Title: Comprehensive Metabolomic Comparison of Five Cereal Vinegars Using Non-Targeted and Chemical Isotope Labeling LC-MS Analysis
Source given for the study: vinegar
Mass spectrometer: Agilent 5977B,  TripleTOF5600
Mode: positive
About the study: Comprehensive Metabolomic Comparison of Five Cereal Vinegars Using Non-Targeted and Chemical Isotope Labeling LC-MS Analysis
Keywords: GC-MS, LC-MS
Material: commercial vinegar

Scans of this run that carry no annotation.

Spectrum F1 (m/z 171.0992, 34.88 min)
+++ [> 33 %]:
171.0983
++ [8–33 %]:
57.9391; 70.0726; 72.0461; 57.9359; 55.0611
+ [≤ 8 %]:
55.0558

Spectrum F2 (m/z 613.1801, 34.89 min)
+++ [> 33 %]:
356.0759; 357.0647; 268.0108; 418.0438; 358.0755; 355.0778; 269.9997; 281.0575; 222.0807; 147.0631

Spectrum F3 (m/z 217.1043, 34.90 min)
+++ [> 33 %]:
217.1079
++ [8–33 %]:
127.0990; 199.1218; 80.9474
+ [≤ 8 %]:
90.9777; 83.0521

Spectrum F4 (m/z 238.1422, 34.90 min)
+++ [> 33 %]:
222.1057; 221.0831; 193.0890; 149.0610
++ [8–33 %]:
59.0554

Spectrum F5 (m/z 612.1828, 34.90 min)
+++ [> 33 %]:
357.0688; 355.0694; 266.9993; 356.0763; 283.0472; 612.1835; 402.9778; 268.9946
++ [8–33 %]:
221.0766; 281.0569

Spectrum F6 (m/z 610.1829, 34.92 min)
+++ [> 33 %]:
355.0699
++ [8–33 %]:
610.1847; 266.9977; 281.0502; 221.0851; 400.9805; 326.9635; 371.1051; 384.9577
+ [≤ 8 %]:
147.0663

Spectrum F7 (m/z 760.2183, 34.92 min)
+++ [> 33 %]:
281.0521; 760.2236; 283.0498; 430.0851; 341.0197; 147.0674; 431.0726; 416.0368; 221.0833; 341.0048

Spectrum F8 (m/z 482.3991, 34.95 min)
+++ [> 33 %]:
283.1694; 121.1064
++ [8–33 %]:
79.0515

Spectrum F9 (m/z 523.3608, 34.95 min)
+++ [> 33 %]:
523.3600
++ [8–33 %]:
523.4888; 523.4388; 523.3230
+ [≤ 8 %]:
523.4075

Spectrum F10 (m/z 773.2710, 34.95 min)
+++ [> 33 %]:
221.0838; 370.1304; 773.2744; 295.0922; 296.1031; 147.0649
++ [8–33 %]:
281.0634; 207.0258; 282.0544; 281.0417

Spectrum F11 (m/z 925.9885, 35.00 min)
+++ [> 33 %]:
925.9944
++ [8–33 %]:
198.2248
+ [≤ 8 %]:
198.2104; 199.2294

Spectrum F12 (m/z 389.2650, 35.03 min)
+++ [> 33 %]:
267.9951; 266.9994; 356.0714; 73.0474; 268.0120
++ [8–33 %]:
149.0370; 251.9574; 251.9704; 250.9682; 282.0524
